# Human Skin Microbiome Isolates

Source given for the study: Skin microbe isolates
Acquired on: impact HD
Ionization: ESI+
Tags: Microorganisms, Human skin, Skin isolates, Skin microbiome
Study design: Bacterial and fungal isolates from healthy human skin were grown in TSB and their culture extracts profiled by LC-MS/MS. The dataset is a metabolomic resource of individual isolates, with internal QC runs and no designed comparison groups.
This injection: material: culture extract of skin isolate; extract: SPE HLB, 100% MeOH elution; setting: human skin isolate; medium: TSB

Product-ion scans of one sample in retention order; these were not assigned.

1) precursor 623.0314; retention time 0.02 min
540.0035 | 100; 623.0316 | 90; 477.9852 | 35; 558.0151 | 33; 393.9635 | 23; 475.9893 | 22; 455.9830 | 20; 413.9714 | 14; 415.9659 | 13; 541.0063 | 11; 331.9423 | 11; 351.9493 | 10; 289.9292 | 6; 457.9784 | 5; 269.9222 | 5; 353.9466 | 5; 291.9252 | 4; 290.9146 | 4; 333.9367 | 4; 395.9576 | 4; 329.9475 | 4; 287.9332 | 4; 373.9548 | 4; 125.9621 | 4

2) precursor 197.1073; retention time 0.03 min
154.0474 | 100; 124.0824 | 47; 98.0264 | 36; 70.0261 | 36; 197.1066 | 36; 169.1093 | 32; 100.0421 | 15; 150.9416 | 15; 153.0404 | 15; 124.9883 | 13; 98.9410 | 13; 72.0417 | 11; 141.1104 | 11; 155.0496 | 11; 132.9290 | 10; 142.9254 | 8; 136.9896 | 7; 137.0457 | 6; 111.9958 | 6; 125.0408 | 5; 134.9683 | 5; 106.9776 | 5; 138.9905 | 5; 156.0520 | 5; 125.0844 | 5; 116.9548 | 4; 146.9983 | 4; 97.0081 | 4

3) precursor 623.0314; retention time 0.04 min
540.0033 | 100; 623.0314 | 96; 477.9849 | 39; 558.0143 | 33; 475.9887 | 25; 393.9627 | 23; 455.9822 | 19; 413.9698 | 15; 415.9666 | 14; 331.9424 | 14; 351.9500 | 10; 541.0056 | 9; 457.9770 | 7; 373.9553 | 5; 289.9298 | 5; 287.9326 | 5; 353.9458 | 5; 290.9138 | 5; 125.9619 | 4; 269.9214 | 4; 478.9839 | 4; 333.9385 | 4; 329.9472 | 4; 274.9153 | 4

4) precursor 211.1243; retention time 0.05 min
154.0479 | 100; 211.1239 | 80; 70.0262 | 61; 138.1001 | 58; 114.0603 | 48; 122.9928 | 45; 183.1261 | 39; 86.0601 | 38; 98.0259 | 38; 155.1268 | 23; 134.9930 | 23; 132.9793 | 15; 111.9954 | 14; 161.0126 | 12; 153.0381 | 12; 137.0116 | 10; 104.9806 | 10; 116.9810 | 10; 155.0529 | 10; 92.9872 | 9; 130.9734 | 9; 194.0949 | 9; 109.0565 | 7; 148.9858 | 7; 140.1144 | 7; 98.9698 | 7; 143.0004 | 7; 86.9678 | 6

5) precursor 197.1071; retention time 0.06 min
154.0471 | 100; 124.0824 | 37; 197.1069 | 29; 169.1120 | 27; 70.0268 | 24; 98.0256 | 22; 132.9296 | 21; 153.0399 | 17; 150.9418 | 17; 141.1110 | 14; 126.0481 | 11; 72.0420 | 11; 155.0516 | 11; 124.9903 | 9; 100.0411 | 9; 111.9954 | 8; 136.9918 | 7; 140.9984 | 6; 70.9208 | 6; 116.9540 | 6; 142.9258 | 6; 72.8988 | 6; 106.9758 | 5; 180.0802 | 4; 98.9398 | 4; 110.0293 | 3; 125.0395 | 3; 170.1129 | 3

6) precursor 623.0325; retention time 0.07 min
540.0036 | 100; 623.0316 | 89; 477.9846 | 37; 558.0145 | 34; 393.9632 | 23; 475.9888 | 22; 455.9818 | 20; 413.9701 | 15; 415.9653 | 14; 331.9429 | 13; 541.0047 | 9; 351.9505 | 9; 289.9293 | 7; 457.9780 | 7; 125.9619 | 5; 353.9443 | 5; 395.9568 | 4; 290.9153 | 4; 333.9389 | 4; 373.9543 | 4

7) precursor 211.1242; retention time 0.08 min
154.0476 | 100; 211.1245 | 94; 138.0999 | 87; 70.0274 | 54; 114.0598 | 47; 183.1266 | 47; 98.0257 | 36; 122.9947 | 27; 134.9949 | 26; 86.0615 | 26; 155.1275 | 24; 155.0520 | 17; 92.9861 | 17; 132.9770 | 15; 104.9798 | 15; 127.0578 | 14; 116.9807 | 13; 194.0946 | 12; 72.0062 | 11; 137.0428 | 9; 83.9787 | 9; 148.9867 | 8; 71.9135 | 8; 153.0380 | 8; 110.0287 | 7; 125.0434 | 7; 126.0483 | 7; 140.1146 | 7

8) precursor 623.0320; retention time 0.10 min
540.0043 | 100; 623.0320 | 95; 477.9851 | 38; 558.0150 | 31; 475.9891 | 22; 393.9630 | 19; 455.9825 | 19; 413.9704 | 15; 415.9654 | 14; 331.9436 | 11; 351.9507 | 10; 541.0060 | 9; 289.9305 | 7; 457.9794 | 6; 395.9584 | 4; 478.9819 | 4; 125.9618 | 4; 287.9333 | 4; 269.9207 | 4; 290.9147 | 4

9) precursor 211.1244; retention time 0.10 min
154.0477 | 100; 138.1001 | 92; 211.1238 | 86; 70.0265 | 59; 98.0267 | 55; 183.1264 | 45; 114.0605 | 38; 122.9941 | 30; 155.1295 | 22; 86.0613 | 18; 134.9981 | 16; 104.9798 | 14; 161.0141 | 14; 153.0409 | 13; 155.0522 | 13; 148.9855 | 12; 111.9936 | 9; 139.1054 | 8; 116.9830 | 8; 146.9953 | 7; 137.0124 | 7; 130.9751 | 7; 92.9861 | 7; 98.9411 | 7; 132.9791 | 6; 96.9748 | 6; 83.9780 | 5; 132.9278 | 5

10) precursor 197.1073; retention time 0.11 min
154.0480 | 100; 124.0823 | 48; 70.0267 | 36; 197.1070 | 26; 98.0278 | 24; 169.1087 | 23; 141.1106 | 20; 124.9904 | 16; 153.0392 | 13; 72.0417 | 12; 98.9421 | 11; 150.9442 | 10; 111.9954 | 9; 155.0459 | 8; 100.0424 | 8; 137.0423 | 8; 132.9303 | 8; 120.9783 | 6; 106.9742 | 5; 152.0803 | 5; 146.9946 | 5; 125.0423 | 5; 116.9570 | 5; 126.0496 | 4; 142.9267 | 4; 155.0026 | 4; 83.9780 | 4; 168.9589 | 4

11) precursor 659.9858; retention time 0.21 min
191.0551 | 100; 219.0638 | 31; 175.0960 | 18; 359.1552 | 16; 387.1625 | 13; 207.0318 | 11; 235.0406 | 10; 427.1452 | 10; 315.1746 | 8; 365.1750 | 7; 259.0445 | 7; 337.1565 | 6; 333.0120 | 5; 316.1761 | 5; 506.2565 | 5; 527.2582 | 5; 514.1317 | 4; 491.2281 | 4

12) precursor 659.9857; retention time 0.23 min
191.0545 | 100; 219.0631 | 86; 207.0306 | 83; 235.0398 | 69; 585.2758 | 67; 529.2685 | 64; 657.3347 | 43; 569.3017 | 40; 515.2517 | 39; 112.8642 | 36; 593.2649 | 35; 586.2773 | 29; 223.0055 | 27; 615.2456 | 27; 545.2454 | 23; 570.3079 | 23; 658.3314 | 23; 430.1942 | 21; 522.1730 | 21; 122.8959 | 21; 175.0945 | 18; 458.1739 | 17; 656.3355 | 17; 531.2274 | 17; 601.2578 | 14; 242.9079 | 14; 577.2408 | 14; 516.2584 | 14
